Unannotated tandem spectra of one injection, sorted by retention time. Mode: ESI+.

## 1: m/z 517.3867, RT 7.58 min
397.345 4
405.181 10
485.359 100
517.381 40

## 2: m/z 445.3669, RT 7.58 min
107.086 33
109.101 43
121.101 28
123.117 31
135.117 28
145.101 51
147.117 38
159.117 47
161.132 26
163.148 24
241.195 30
381.351 100
409.346 43
427.357 33

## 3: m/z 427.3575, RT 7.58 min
109.101 31
123.117 27
125.060 20
135.117 21
145.101 34
147.117 38
149.132 19
159.117 35
161.132 23
199.148 19
241.194 29
381.351 100
409.346 39
427.356 79

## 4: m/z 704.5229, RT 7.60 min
115.087 100
141.066 3
223.074 8
237.221 5
240.101 5
305.295 3
333.289 15
351.300 26
369.311 11
459.288 9
476.314 5
477.298 12
494.324 3

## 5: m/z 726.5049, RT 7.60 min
137.068 5
148.004 17
373.282 37
391.292 48
516.307 5
574.479 4
601.490 100

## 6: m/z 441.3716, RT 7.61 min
107.086 23
109.101 47
121.101 34
123.117 27
133.101 19
135.117 29
147.117 18
149.132 17
161.132 20
175.148 29
267.210 18
311.273 21
405.351 55
423.364 100

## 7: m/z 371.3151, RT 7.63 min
101.060 54
111.044 89
129.055 100
147.065 30

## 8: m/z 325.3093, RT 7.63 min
107.086 67
109.101 69
111.081 45
115.076 53
121.101 81
123.117 39
125.096 82
135.117 94
139.112 83
149.132 100
153.127 74
163.148 85
167.143 51
177.164 61

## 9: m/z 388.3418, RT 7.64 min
101.060 35
111.044 62
129.055 100
147.065 53

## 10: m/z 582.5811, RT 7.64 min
280.299 6
282.315 8
284.294 20
310.310 26
328.320 100

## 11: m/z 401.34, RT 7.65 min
107.086 54
109.102 42
133.101 27
135.117 26
147.116 28
159.117 26
175.111 48
199.148 28
271.205 26
296.021 24
338.029 36
365.320 44
383.330 100
401.341 44

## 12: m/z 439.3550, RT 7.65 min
107.086 15
109.101 26
119.086 16
121.101 34
123.117 19
135.117 18
149.132 15
201.164 18
219.173 23
221.153 13
231.211 31
325.288 21
421.347 36
439.358 100

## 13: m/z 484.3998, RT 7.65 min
101.060 50
105.070 16
113.060 44
119.086 9
125.060 5
129.055 22
133.101 63
147.117 30
151.112 20
157.101 16
165.127 20
175.112 90
193.122 100
211.133 50

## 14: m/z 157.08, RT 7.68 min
115.964 100
133.975 20
157.084 30

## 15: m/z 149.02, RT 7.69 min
105.034 27
107.086 2
111.044 1
121.029 17
121.040 2
121.101 1
131.049 3
149.023 100

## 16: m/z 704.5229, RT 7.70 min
115.087 100
223.074 7
225.039 12
237.222 5
240.101 5
269.029 4
297.024 51
315.034 12
333.290 15
351.300 26
369.311 12
459.289 9
476.314 5
477.300 12

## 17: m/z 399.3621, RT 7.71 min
107.086 35
109.102 48
121.101 32
123.117 38
133.101 32
135.117 58
145.102 26
147.117 51
149.132 41
159.116 54
161.132 27
163.148 35
173.133 32
381.351 100

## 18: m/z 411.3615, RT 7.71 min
109.101 16
133.101 12
145.101 12
147.117 12
157.101 33
159.117 21
175.111 14
199.148 13
211.148 17
213.164 12
225.163 12
253.195 19
393.352 100
411.363 90

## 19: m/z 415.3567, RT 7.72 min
109.102 24
121.102 22
123.117 26
127.076 23
133.101 24
135.117 22
145.101 24
147.117 20
157.101 25
159.117 34
175.112 21
379.336 69
397.344 100
415.356 52

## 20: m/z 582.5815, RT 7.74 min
280.299 4
282.315 11
284.294 22
310.310 27
328.320 100

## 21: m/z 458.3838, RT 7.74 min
109.101 18
111.117 10
113.060 4
115.075 8
123.117 12
125.060 100
137.132 4
143.070 68
281.284 6

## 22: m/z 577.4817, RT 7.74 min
107.086 58
109.101 77
119.086 32
121.101 79
125.096 41
133.102 48
135.117 61
147.117 32
149.133 41
165.127 31
169.122 34
183.138 47
277.215 100
295.227 44

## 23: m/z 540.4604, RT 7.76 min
108.081 3
110.097 10
111.081 7
120.081 10
121.065 11
126.091 23
138.091 100
139.075 17
156.102 73
174.112 28
504.440 6
522.451 52
540.464 37

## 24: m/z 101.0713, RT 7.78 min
101.061 27
101.071 100
101.079 36

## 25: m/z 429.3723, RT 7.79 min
109.101 5
123.117 3
135.117 3
145.101 3
147.116 3
157.101 3
159.117 5
163.111 3
173.132 3
175.112 9
253.194 4
393.351 11
411.362 22
429.372 100

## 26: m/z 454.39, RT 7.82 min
154.122 5
155.106 9
196.133 12
406.367 13
413.268 4
418.368 9
436.378 100

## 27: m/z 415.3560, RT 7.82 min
107.086 89
109.101 58
121.101 36
123.117 38
133.101 42
135.117 41
147.117 38
149.132 33
159.117 38
175.112 46
257.190 37
379.336 44
397.346 100
415.357 56

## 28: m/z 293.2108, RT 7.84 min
105.070 5
109.101 6
121.101 4
149.096 9
151.112 100
159.117 6
161.095 4
163.111 12
165.127 7
177.127 12
179.143 4
223.133 8
275.200 9
293.210 17

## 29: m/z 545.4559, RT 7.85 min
107.086 30
109.101 43
119.085 49
121.101 28
133.101 32
135.117 34
147.117 40
149.132 43
159.117 33
161.132 28
163.148 54
177.164 29
189.164 31
191.179 100

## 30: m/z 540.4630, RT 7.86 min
110.097 8
120.081 9
121.065 12
126.092 22
138.091 100
139.075 17
156.102 72
174.112 29
504.439 6
522.452 54
540.465 33

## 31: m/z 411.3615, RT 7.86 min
109.101 17
111.117 9
121.101 11
123.117 10
133.101 9
135.116 13
145.101 10
147.116 11
157.101 20
159.117 15
161.132 10
175.112 12
393.351 26
411.362 100

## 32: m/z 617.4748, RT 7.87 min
104.074 5
133.136 7
172.017 6
235.130 27
319.224 52
321.236 25
333.167 76
335.219 100
337.235 45
361.196 10
401.918 7
477.355 10

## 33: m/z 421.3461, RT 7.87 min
107.086 4
109.101 6
119.086 4
121.101 9
133.101 4
135.117 4
159.117 6
173.132 26
175.148 13
191.179 8
199.148 5
217.158 100
403.335 3
421.347 6

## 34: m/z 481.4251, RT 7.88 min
105.070 28
107.086 42
109.101 100
111.117 50
119.086 42
121.101 45
123.117 50
133.101 64
137.096 27
147.117 43
149.132 30
161.132 41
163.149 31
245.226 28

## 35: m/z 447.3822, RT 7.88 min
107.086 15
109.101 16
135.117 13
145.101 20
147.117 27
157.101 31
159.117 43
161.132 15
171.117 16
173.132 25
201.164 13
253.195 17
393.351 100
411.360 33

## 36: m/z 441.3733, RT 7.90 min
107.086 28
109.101 55
121.101 30
123.117 35
133.101 26
191.180 29
203.179 69
205.159 38
217.195 47
221.190 42
231.210 34
245.226 27
423.362 100
441.371 32

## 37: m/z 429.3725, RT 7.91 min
109.101 38
123.117 22
127.075 63
128.079 24
135.117 26
145.101 23
147.117 26
157.101 27
159.117 32
161.132 22
175.111 23
393.351 77
411.362 98
429.372 100

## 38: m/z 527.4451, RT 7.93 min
107.086 45
109.101 69
119.086 35
121.101 56
123.117 42
135.117 46
149.132 61
161.132 47
163.148 97
175.148 38
191.179 100
203.179 36
217.195 48
527.444 37

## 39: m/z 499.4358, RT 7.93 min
109.101 83
111.117 62
119.086 79
121.101 45
123.117 47
133.101 83
135.117 43
137.096 44
147.117 53
151.112 46
155.143 60
161.132 60
245.226 100
263.236 55

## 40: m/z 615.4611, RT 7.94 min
109.101 3
233.079 4
317.208 4
319.225 19
321.239 5
331.153 9
333.204 18
335.220 3
411.361 26
415.825 2
427.357 5
437.918 2
589.337 2
615.453 100

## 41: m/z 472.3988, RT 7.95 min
109.101 14
111.117 9
113.060 4
115.076 8
123.117 8
125.060 100
125.133 3
137.132 5
143.070 68
295.299 5

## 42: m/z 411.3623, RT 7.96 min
107.086 8
109.101 12
119.086 8
121.101 8
123.117 9
133.101 9
135.117 11
147.117 11
149.132 8
157.101 15
159.117 15
211.147 9
393.351 33
411.362 100

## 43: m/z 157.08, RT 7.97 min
115.964 100
133.975 20
157.083 46

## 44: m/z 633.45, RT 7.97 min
209.078 5
211.094 45
321.240 5
445.343 17
633.446 100

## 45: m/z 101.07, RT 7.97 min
101.071 100
101.079 32
101.108 2

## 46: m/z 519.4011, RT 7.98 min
235.130 75
235.153 3
299.062 3
319.224 67
519.402 100

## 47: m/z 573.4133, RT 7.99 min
317.172 100
573.408 13

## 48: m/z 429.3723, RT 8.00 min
109.101 31
111.117 28
121.101 25
135.117 25
147.117 28
157.101 27
159.117 37
175.112 51
229.158 28
271.205 28
357.315 29
393.351 41
411.361 100
429.372 26

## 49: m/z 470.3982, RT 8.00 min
109.101 14
111.117 12
159.117 12
175.111 22
203.143 12
217.159 16
229.158 15
257.189 14
271.205 18
353.320 12
357.315 22
393.351 25
411.362 100
429.372 39

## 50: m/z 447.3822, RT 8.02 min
109.101 17
123.117 15
135.117 21
147.117 19
149.132 16
157.101 22
159.117 30
173.132 17
175.112 22
185.133 16
189.127 17
393.351 100
411.361 83
429.372 41

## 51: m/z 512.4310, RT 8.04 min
101.060 47
105.070 14
113.060 46
119.086 7
125.060 7
129.055 22
133.101 58
147.117 27
151.112 18
157.101 18
165.127 16
175.112 84
193.122 100
211.133 46

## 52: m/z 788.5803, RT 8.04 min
115.087 100
141.066 3
223.075 8
240.101 3
249.053 3
254.247 3
305.294 3
333.289 14
351.300 22
369.310 3
458.303 4
459.288 14
476.315 5
477.299 5

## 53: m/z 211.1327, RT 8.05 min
101.060 62
105.070 32
113.060 96
119.086 22
125.060 12
129.055 15
133.101 100
147.116 37
149.060 21
151.111 20
157.101 30
175.112 72
193.122 39
211.132 21

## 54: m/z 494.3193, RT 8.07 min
253.042 38
309.105 91
365.167 100
421.229 5

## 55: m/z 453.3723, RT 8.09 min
109.101 38
123.117 39
137.132 100
149.132 15
175.148 17
187.148 16
201.163 21
203.179 34
213.163 22
215.179 29
241.195 17
243.210 32
255.210 20
393.351 52

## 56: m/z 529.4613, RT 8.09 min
107.086 22
109.101 56
121.101 30
123.117 37
135.117 31
137.132 37
149.132 55
161.132 15
163.148 100
175.148 21
177.164 31
191.179 43
217.195 16
231.211 23

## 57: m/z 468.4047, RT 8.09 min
101.060 7
107.086 12
121.065 15
121.101 8
133.101 10
135.117 50
139.075 6
149.132 30
159.117 30
177.127 100
195.138 36

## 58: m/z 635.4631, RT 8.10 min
192.998 3
195.100 4
209.077 3
211.094 57
225.165 3
351.214 11
393.350 3
394.354 16
411.361 6
412.366 17
537.880 3
538.362 3
617.462 19
635.467 100

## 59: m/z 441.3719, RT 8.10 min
107.086 40
109.101 73
121.101 71
123.117 54
133.101 38
135.117 47
137.132 43
149.132 34
161.132 28
175.148 27
245.226 41
257.226 32
271.241 37
441.372 100

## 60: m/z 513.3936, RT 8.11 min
109.102 6
119.086 7
133.101 8
135.117 6
163.148 7
175.148 7
189.163 43
191.179 45
201.163 9
203.179 100
217.195 7
231.211 6
263.200 6
393.351 11

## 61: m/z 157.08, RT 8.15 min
115.964 100
133.975 19
157.084 39

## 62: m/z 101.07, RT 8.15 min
101.071 100
101.079 23
101.108 3
101.116 2

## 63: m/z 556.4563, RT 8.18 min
101.060 13
109.101 7
119.086 5
121.101 6
129.055 12
139.075 5
149.096 19
163.112 17
167.106 50
181.122 6
191.106 31
209.117 100
227.127 6
521.419 7

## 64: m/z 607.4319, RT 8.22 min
109.101 28
160.961 24
183.100 100
227.200 45
382.055 24
426.066 27
479.558 29

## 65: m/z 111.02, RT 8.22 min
102.956 100
106.015 57

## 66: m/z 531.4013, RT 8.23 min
227.199 4
233.115 100
249.146 11

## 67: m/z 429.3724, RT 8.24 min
109.101 3
123.117 3
149.096 6
163.111 19
165.091 100
175.111 8
177.091 7
185.154 9
191.106 14
205.122 10
219.138 3
233.153 3
411.361 4
429.371 24

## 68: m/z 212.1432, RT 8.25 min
119.061 3
120.081 28
171.099 7
181.101 21
212.143 100

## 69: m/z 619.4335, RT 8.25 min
109.101 3
195.099 37
209.078 18
217.194 2
245.226 2
255.956 2
335.182 6
335.219 12
394.356 2
396.371 6
430.706 2
563.272 2
601.451 2
619.439 100

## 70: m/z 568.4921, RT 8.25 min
109.102 8
110.097 10
121.065 10
121.101 8
126.092 10
133.101 9
138.091 100
139.075 30
156.102 76
165.091 32
174.112 33
183.101 13
550.481 59
568.488 27

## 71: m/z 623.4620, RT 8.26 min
211.094 100
395.368 10
451.354 24
623.462 81

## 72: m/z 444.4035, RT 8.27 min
111.044 6
121.101 13
139.112 27
185.117 12
203.128 100

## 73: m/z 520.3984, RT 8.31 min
105.034 33
163.075 100
227.200 10
323.294 96
520.399 10

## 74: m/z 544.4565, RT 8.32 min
107.086 9
109.101 11
113.060 9
119.086 4
121.101 4
133.101 9
135.081 4
147.116 20
149.096 19
151.112 12
165.128 8
167.106 8
175.111 25
193.122 100

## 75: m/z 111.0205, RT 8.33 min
102.957 100
106.015 42

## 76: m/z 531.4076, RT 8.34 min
105.001 100
137.051 5
155.829 6
162.855 5
227.201 13
233.114 12
247.129 8
284.260 5
334.038 5
346.658 5
395.117 6

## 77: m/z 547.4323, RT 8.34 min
181.053 4
227.200 5
234.117 6
235.130 76
263.162 6
291.189 5
319.224 37
372.256 6
527.451 5
547.431 100

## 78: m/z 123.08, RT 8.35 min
123.067 7
123.080 48
123.092 100
123.117 12

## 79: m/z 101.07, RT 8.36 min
101.035 26
101.071 100
101.079 15
101.108 20

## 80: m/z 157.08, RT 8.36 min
115.964 100
133.974 21
157.083 80

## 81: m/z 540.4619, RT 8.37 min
101.060 53
105.070 15
113.060 51
119.086 10
125.060 7
129.055 24
133.101 63
147.117 27
151.112 17
157.101 22
165.127 18
175.112 89
193.122 100
211.133 45

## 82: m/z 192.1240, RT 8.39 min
109.076 17
110.072 28
111.079 11
112.087 18
123.965 7
124.087 10
134.071 7
138.103 9
149.082 9
150.103 19
151.098 45
152.105 9
175.098 22
192.124 100

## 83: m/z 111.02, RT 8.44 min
102.957 100

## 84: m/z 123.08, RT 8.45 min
110.887 2
123.080 100

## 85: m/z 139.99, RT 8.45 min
116.972 100
122.071 28
123.092 6

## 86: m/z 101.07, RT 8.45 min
101.035 36
101.071 100
101.079 15
101.108 20

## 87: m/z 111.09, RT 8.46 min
110.072 3
111.044 1
111.056 2
111.067 4
111.092 100

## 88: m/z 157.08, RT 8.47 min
115.964 100
133.974 18
139.112 3
157.084 74

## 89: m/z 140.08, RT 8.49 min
111.092 4
116.972 100
122.071 34
123.055 4
123.092 9
140.082 53

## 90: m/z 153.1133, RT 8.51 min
107.086 4
109.101 4
110.072 30
111.080 10
111.092 23
112.087 100
117.960 5
135.117 5
135.970 4
136.087 31
153.113 99

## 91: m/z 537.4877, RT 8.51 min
107.086 4
109.101 7
111.117 4
119.086 4
123.117 4
133.101 5
147.117 5
161.132 4
281.295 23
282.279 100
299.060 4
299.305 13
300.062 4

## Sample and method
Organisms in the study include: Homo sapiens, Felis catus
Mass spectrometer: qExactive
Sample: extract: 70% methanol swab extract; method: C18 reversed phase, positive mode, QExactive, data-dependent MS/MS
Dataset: Fermentation Festival Samples GNPS
